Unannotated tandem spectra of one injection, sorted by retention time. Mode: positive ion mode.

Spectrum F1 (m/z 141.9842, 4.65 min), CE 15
MAJOR, > 50 %: 84.0837 / 104.0074. MODERATE, 10–50 %: 82.6588 / 99.8099 / 129.5074.

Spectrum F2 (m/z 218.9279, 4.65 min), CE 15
MAJOR, > 50 %: 118.9201 / 136.9298 / 138.9648. MODERATE, 10–50 %: 118.9264 / 119.0782 / 120.9506 / 133.1735 / 140.0436 / 149.9051 / 157.0151 / 162.9137 / 183.9216 / 204.0912 / 205.0857.

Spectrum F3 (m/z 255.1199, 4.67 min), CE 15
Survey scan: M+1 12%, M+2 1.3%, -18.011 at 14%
MAJOR, > 50 %: 122.9449 / 139.8672 / 145.1204 / 197.1454 / 198.9331 / 216.9436 / 255.1194. MODERATE, 10–50 %: 75.8825 / 107.0420 / 116.0181 / 171.8560 / 174.8602 / 207.7988 / 251.8371.

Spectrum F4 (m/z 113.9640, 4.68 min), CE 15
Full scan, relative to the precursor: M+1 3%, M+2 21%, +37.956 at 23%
MAJOR, > 50 %: 114.1270.

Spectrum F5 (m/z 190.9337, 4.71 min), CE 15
MAJOR, > 50 %: 107.0488 / 150.9144 / 152.9087 / 168.9219. MODERATE, 10–50 %: 107.9613 / 113.9610 / 116.0498 / 119.8726 / 132.9053 / 136.8981 / 150.0907.

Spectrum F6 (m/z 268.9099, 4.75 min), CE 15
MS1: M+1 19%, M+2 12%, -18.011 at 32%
MAJOR, > 50 %: 68.0901 / 72.9536 / 116.9184 / 134.9145 / 137.9060 / 149.9204 / 168.9239 / 173.0221 / 192.7716 / 192.8691 / 199.2436 / 203.2038 / 204.0582 / 258.8405.

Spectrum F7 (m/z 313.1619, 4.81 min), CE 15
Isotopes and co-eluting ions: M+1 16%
MAJOR, > 50 %: 313.1610. MODERATE, 10–50 %: 110.0445 / 170.9286 / 192.8282 / 212.8809 / 257.8564 / 285.3438 / 286.3201 / 288.0852. MINOR, ≤ 10 %: 154.8092 / 262.3008 / 289.2510 / 302.8656 / 303.3663.

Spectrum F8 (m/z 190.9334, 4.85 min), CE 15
MAJOR, > 50 %: 107.0481 / 136.9302 / 150.9127. MODERATE, 10–50 %: 134.8947.

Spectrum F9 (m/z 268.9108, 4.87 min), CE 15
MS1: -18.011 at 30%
MAJOR, > 50 %: 103.8515 / 132.9046 / 149.9060 / 172.8679. MODERATE, 10–50 %: 80.1092 / 135.0172 / 137.8716 / 166.9327 / 180.0933 / 180.9286 / 190.0278 / 208.1802 / 248.9280 / 254.1093.

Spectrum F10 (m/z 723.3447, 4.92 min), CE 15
MAJOR, > 50 %: 119.0484 / 242.1378 / 518.6885 / 634.6785 / 642.2484. MODERATE, 10–50 %: 525.1462 / 531.2272 / 557.6581 / 607.6263 / 610.6385 / 613.6790 / 621.6464 / 657.1271 / 683.6340.

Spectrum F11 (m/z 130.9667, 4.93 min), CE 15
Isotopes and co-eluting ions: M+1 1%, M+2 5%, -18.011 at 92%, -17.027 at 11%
MAJOR, > 50 %: 98.9613 / 103.0565 / 118.9603 / 119.1677.

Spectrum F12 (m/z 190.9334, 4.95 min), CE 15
MAJOR, > 50 %: 108.9378 / 127.1309 / 132.9053 / 135.0459 / 138.0098. MODERATE, 10–50 %: 57.0160 / 94.0648 / 107.0504 / 109.9529 / 139.0367 / 142.0720 / 163.9466 / 170.1042 / 185.9562.

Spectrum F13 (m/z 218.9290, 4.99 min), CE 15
MAJOR, > 50 %: 91.9778 / 121.0994 / 136.9310 / 148.9085 / 154.9007 / 176.9008 / 193.1018. MODERATE, 10–50 %: 118.9197 / 120.9509 / 133.0994 / 133.9140 / 151.9229 / 192.8694 / 210.8726.

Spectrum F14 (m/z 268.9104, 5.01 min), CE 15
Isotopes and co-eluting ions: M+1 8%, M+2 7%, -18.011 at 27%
MAJOR, > 50 %: 55.0249 / 84.0455 / 92.1230 / 103.8790 / 112.0515 / 117.8807 / 132.9027 / 140.9922 / 149.9052 / 186.0748 / 207.9341 / 224.2753 / 233.8606 / 259.2448.

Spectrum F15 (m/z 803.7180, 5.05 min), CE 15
MAJOR, > 50 %: 250.3170 / 527.6710 / 687.3461. MODERATE, 10–50 %: 84.0437 / 212.1342 / 333.1609 / 437.8306 / 558.2624 / 570.6955 / 576.6083 / 592.7883 / 674.1644 / 706.4917 / 731.1190.

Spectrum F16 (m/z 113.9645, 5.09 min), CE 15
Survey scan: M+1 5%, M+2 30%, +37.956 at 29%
MAJOR, > 50 %: 78.0051.

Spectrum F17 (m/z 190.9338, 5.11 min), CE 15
MAJOR, > 50 %: 71.0118 / 107.0487 / 122.9707 / 132.9062 / 135.0427 / 151.0544 / 168.9233. MODERATE, 10–50 %: 113.9589 / 134.8918 / 148.9353 / 149.8608.

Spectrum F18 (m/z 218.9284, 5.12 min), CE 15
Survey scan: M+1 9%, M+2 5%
MAJOR, > 50 %: 92.0486 / 118.9204 / 125.9184 / 133.9150 / 136.9321 / 143.0702 / 165.0733 / 180.9873. MODERATE, 10–50 %: 138.9657 / 143.0753 / 196.9901.

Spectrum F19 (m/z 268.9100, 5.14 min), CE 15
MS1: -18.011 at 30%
MAJOR, > 50 %: 155.8570 / 182.9359 / 192.0223 / 210.8848 / 242.0460. MODERATE, 10–50 %: 111.0986 / 137.8717 / 140.9969 / 186.8332 / 189.9126 / 211.9943 / 213.0553 / 213.9415 / 214.0069.

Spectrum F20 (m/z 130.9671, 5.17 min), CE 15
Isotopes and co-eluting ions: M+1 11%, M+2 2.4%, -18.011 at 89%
MAJOR, > 50 %: 55.9352 / 71.9319 / 89.9418 / 98.9581. MODERATE, 10–50 %: 83.9377.

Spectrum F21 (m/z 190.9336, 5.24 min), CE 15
MAJOR, > 50 %: 100.0788 / 107.0505 / 122.9309 / 132.9030 / 150.1755. MODERATE, 10–50 %: 70.9594 / 120.9323 / 124.0205 / 134.0064 / 142.9292 / 147.0581.

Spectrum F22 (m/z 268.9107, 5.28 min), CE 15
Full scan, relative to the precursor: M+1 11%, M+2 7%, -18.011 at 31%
MAJOR, > 50 %: 74.1058 / 126.8305 / 161.1386 / 168.9383 / 184.9405 / 189.2447 / 210.8623 / 225.2592 / 235.1411 / 266.1476. MODERATE, 10–50 %: 98.8581 / 125.9174 / 159.0623 / 180.9523.

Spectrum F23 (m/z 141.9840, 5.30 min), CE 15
MAJOR, > 50 %: 102.9547 / 113.9651 / 122.5465 / 128.0624.

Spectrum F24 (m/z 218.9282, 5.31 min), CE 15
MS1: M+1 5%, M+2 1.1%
MAJOR, > 50 %: 199.1709. MODERATE, 10–50 %: 111.0455 / 116.0624 / 118.9183 / 120.9527 / 128.0648 / 133.0126 / 136.9124 / 136.9315 / 142.9276 / 150.0234 / 150.9156 / 177.0685 / 204.0856.

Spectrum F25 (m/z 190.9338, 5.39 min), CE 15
MAJOR, > 50 %: 72.9625 / 79.0542 / 102.9544 / 107.0465 / 107.0500 / 132.0552 / 135.0405. MODERATE, 10–50 %: 132.9029 / 135.0477 / 168.9276.

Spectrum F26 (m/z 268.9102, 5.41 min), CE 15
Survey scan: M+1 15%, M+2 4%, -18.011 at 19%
MAJOR, > 50 %: 52.9429 / 64.9817 / 130.9380 / 147.0608 / 151.0805 / 169.0198 / 184.8257 / 190.0030 / 202.9674 / 218.2031 / 225.9792 / 230.1391. MODERATE, 10–50 %: 221.1279 / 230.8840.

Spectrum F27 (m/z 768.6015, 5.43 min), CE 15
MAJOR, > 50 %: 586.2064 / 668.0500 / 758.0999. MODERATE, 10–50 %: 118.0633 / 291.1463 / 415.4406 / 429.3655 / 440.7169 / 470.9205 / 586.3107 / 645.1505 / 694.8694 / 700.1730 / 734.3192.

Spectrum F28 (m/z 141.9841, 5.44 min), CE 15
MAJOR, > 50 %: 100.9554.

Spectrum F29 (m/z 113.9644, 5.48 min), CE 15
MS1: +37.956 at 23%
MAJOR, > 50 %: 65.0256 / 79.0549.

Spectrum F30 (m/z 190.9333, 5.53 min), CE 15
MAJOR, > 50 %: 105.0719 / 138.9452. MODERATE, 10–50 %: 77.0372 / 107.0504 / 132.9048 / 134.9935.

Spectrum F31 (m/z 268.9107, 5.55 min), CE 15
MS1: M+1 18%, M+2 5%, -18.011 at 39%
MAJOR, > 50 %: 187.2318 / 192.8681 / 195.8005 / 216.0742 / 225.9284 / 227.8043 / 253.8517 / 257.2679 / 263.1927. MODERATE, 10–50 %: 78.9850 / 153.0184 / 204.9205 / 215.7593 / 224.0004.

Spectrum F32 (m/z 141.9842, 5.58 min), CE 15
MAJOR, > 50 %: 102.9570. MODERATE, 10–50 %: 90.0195 / 100.9580.

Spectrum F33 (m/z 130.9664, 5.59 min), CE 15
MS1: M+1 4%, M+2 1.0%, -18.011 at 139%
MAJOR, > 50 %: 74.9411. MODERATE, 10–50 %: 98.6865.

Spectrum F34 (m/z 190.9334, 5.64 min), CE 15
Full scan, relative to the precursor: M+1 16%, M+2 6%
MAJOR, > 50 %: 107.0515 / 109.9576 / 135.0451. MODERATE, 10–50 %: 115.9440 / 123.0422 / 132.9084 / 136.9188 / 150.9162.

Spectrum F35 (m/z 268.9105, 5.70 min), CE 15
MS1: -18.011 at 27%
MAJOR, > 50 %: 111.9702 / 130.9073 / 187.8555 / 210.8851 / 226.8585 / 254.0814. MODERATE, 10–50 %: 89.0398 / 111.8935 / 126.1634 / 131.9195 / 140.9268 / 141.9597 / 166.9301 / 197.0902.

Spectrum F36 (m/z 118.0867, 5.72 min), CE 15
MAJOR, > 50 %: 65.0271 / 91.0544 / 99.9493.

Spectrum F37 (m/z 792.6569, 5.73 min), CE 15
MAJOR, > 50 %: 274.1360 / 444.2243 / 568.6453 / 591.0590 / 688.8218 / 696.0043 / 697.3962 / 704.3210 / 731.3782 / 788.7479. MODERATE, 10–50 %: 315.1720 / 412.7307 / 671.6112 / 699.6190.

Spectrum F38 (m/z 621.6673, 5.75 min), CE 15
MAJOR, > 50 %: 85.0819 / 86.0968 / 120.0807 / 129.1032 / 136.0749 / 143.9071 / 418.9774 / 429.7514 / 433.2382 / 568.0425 / 596.8231 / 599.8021 / 615.6528 / 621.6680.

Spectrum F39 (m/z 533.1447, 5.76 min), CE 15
MAJOR, > 50 %: 129.1040 / 421.6922 / 492.4972 / 497.2340. MODERATE, 10–50 %: 178.1086 / 194.1674 / 216.2700 / 229.1191 / 255.8694 / 294.1609 / 327.7342 / 454.2384 / 497.2157 / 520.8585.

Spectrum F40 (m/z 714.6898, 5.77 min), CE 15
MAJOR, > 50 %: 647.6667 / 663.3131. MODERATE, 10–50 %: 110.0715 / 120.8341 / 129.1048 / 543.3035 / 563.3098 / 584.6782 / 593.3494 / 626.8506 / 694.5810 / 701.4118 / 701.7997 / 712.0416.

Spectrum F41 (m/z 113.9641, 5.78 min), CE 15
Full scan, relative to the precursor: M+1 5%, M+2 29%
MAJOR, > 50 %: 60.6677.

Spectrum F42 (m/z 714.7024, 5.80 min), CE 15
MAJOR, > 50 %: 615.1039 / 634.8359 / 714.7046. MODERATE, 10–50 %: 84.0459 / 159.0922 / 239.1122 / 385.2402 / 609.1354 / 635.5810 / 635.8220 / 639.8790 / 696.3590 / 708.0152 / 712.0475.

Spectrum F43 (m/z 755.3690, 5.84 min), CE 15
MAJOR, > 50 %: 84.0808 / 126.0568 / 136.0742 / 222.0810 / 240.1313 / 571.3420 / 628.3066 / 684.2913 / 704.6813 / 710.0162 / 719.9722 / 730.3536 / 732.8638 / 736.6614.

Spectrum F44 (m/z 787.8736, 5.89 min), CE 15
MAJOR, > 50 %: 226.1205 / 281.7304 / 324.1413 / 718.2980 / 751.6752 / 766.3359 / 770.8044 / 785.2649. MODERATE, 10–50 %: 130.0661 / 591.6193 / 688.7814 / 724.8152 / 741.8743 / 785.3566.

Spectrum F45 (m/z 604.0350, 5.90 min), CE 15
MAJOR, > 50 %: 84.0817 / 110.0708 / 120.0813 / 159.0923 / 214.1144 / 483.2416 / 504.7613 / 559.9808 / 568.8878 / 571.8848 / 595.6238 / 597.2937 / 598.3378 / 600.9155.

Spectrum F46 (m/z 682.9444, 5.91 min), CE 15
MAJOR, > 50 %: 129.1041 / 237.1244 / 638.9363 / 643.4529. MODERATE, 10–50 %: 84.0803 / 110.0736 / 120.0798 / 134.0492 / 389.2643 / 488.5160 / 545.7778 / 589.5042 / 603.5703 / 609.5951.

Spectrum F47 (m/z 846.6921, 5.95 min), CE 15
MAJOR, > 50 %: 84.0811 / 110.0709 / 129.1017 / 394.6601 / 770.8896 / 803.5998 / 803.7830 / 819.3974 / 827.4336 / 830.3652 / 833.5305 / 842.4280 / 846.6845 / 846.7020.

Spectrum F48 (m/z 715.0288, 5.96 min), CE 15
MAJOR, > 50 %: 110.0711 / 120.0813 / 136.0777 / 573.7735 / 650.3461 / 673.8304 / 675.8806 / 686.1966 / 687.8293 / 689.5067 / 706.5028 / 708.9139 / 715.0277. MODERATE, 10–50 %: 86.0964.

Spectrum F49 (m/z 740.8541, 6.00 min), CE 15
MAJOR, > 50 %: 110.0715 / 120.0823 / 350.2923 / 606.6323 / 690.8669 / 706.3201 / 714.7518 / 738.7168. MODERATE, 10–50 %: 86.0960 / 177.0106 / 267.1362 / 582.2986 / 582.6382 / 700.2388.

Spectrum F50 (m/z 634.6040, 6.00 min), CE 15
MAJOR, > 50 %: 84.0814 / 472.9002 / 531.9494 / 588.9568. MODERATE, 10–50 %: 120.0809 / 123.0641 / 129.1056 / 195.0857 / 360.1368 / 424.7056 / 427.8545 / 577.3271 / 580.8402 / 616.8572.

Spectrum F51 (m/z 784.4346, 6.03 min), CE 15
MAJOR, > 50 %: 120.0808 / 136.0761 / 726.4369 / 745.4736 / 753.6691 / 766.8358 / 772.0628 / 778.5777 / 779.5484 / 780.8262 / 782.5447 / 784.4324. MODERATE, 10–50 %: 708.9973 / 746.9941.

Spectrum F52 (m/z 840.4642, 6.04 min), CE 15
MAJOR, > 50 %: 84.0822 / 110.0719 / 120.0816 / 136.0773 / 753.4675 / 821.4048 / 834.5412 / 838.3529 / 840.4599. MODERATE, 10–50 %: 677.7099 / 790.7203 / 810.8313 / 819.7540 / 822.4904.

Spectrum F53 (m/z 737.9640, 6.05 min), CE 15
MAJOR, > 50 %: 120.0799 / 517.3076 / 543.2751 / 601.6196 / 647.9407 / 650.6129 / 705.8930 / 713.5143 / 713.8160 / 732.5992. MODERATE, 10–50 %: 513.0237 / 610.4369 / 710.7098 / 733.3823.

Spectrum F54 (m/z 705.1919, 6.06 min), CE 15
MAJOR, > 50 %: 538.3045 / 560.4808 / 575.3087 / 650.4391 / 673.8728 / 679.6282. MODERATE, 10–50 %: 84.0840 / 170.0614 / 400.2175 / 472.9333 / 615.2841 / 665.6804 / 670.8337 / 685.0693.

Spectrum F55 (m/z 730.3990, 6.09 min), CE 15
MAJOR, > 50 %: 730.3928. MODERATE, 10–50 %: 70.0654 / 93.0458 / 110.0720 / 120.0810 / 129.1031 / 355.7474 / 355.7549 / 705.3780 / 725.5769 / 727.4067 / 727.5672 / 727.7327 / 728.7841.

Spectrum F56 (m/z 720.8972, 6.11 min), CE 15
MAJOR, > 50 %: 86.0980 / 120.0813 / 718.0695 / 720.9019. MODERATE, 10–50 %: 70.0661 / 84.0815 / 226.1617 / 450.2325 / 533.2818 / 622.6462 / 660.9642 / 673.1179 / 717.9052 / 718.2159.

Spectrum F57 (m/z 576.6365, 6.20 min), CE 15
MAJOR, > 50 %: 95.0640 / 175.1201 / 223.0409 / 258.1008 / 264.1736 / 264.9240 / 424.3044. MODERATE, 10–50 %: 110.0718 / 226.1163 / 272.1229 / 320.1552 / 415.9915 / 456.2458 / 516.7517.

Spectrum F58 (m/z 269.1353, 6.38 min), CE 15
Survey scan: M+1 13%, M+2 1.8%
MAJOR, > 50 %: 51.0421 / 59.9435 / 64.9334 / 67.0740 / 67.0990 / 74.9018 / 78.9380 / 93.0632 / 107.8587 / 120.9777 / 163.7976. MODERATE, 10–50 %: 114.9423 / 230.7968 / 231.2529.

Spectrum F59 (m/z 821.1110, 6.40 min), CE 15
MAJOR, > 50 %: 70.0666 / 84.0821 / 86.0969 / 110.0715 / 120.0813 / 129.1021 / 226.1194 / 620.8502 / 692.3674 / 700.8390 / 728.3950 / 781.3992 / 783.7307 / 803.5354.

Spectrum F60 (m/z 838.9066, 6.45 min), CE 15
MAJOR, > 50 %: 84.0817 / 86.0966 / 110.0708 / 120.0822 / 129.1021 / 798.1052 / 805.6297 / 821.8151 / 822.2584 / 823.8651 / 834.4082. MODERATE, 10–50 %: 696.4260 / 813.4019 / 830.2762.

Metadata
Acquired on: Waters SYNAPT G2-S
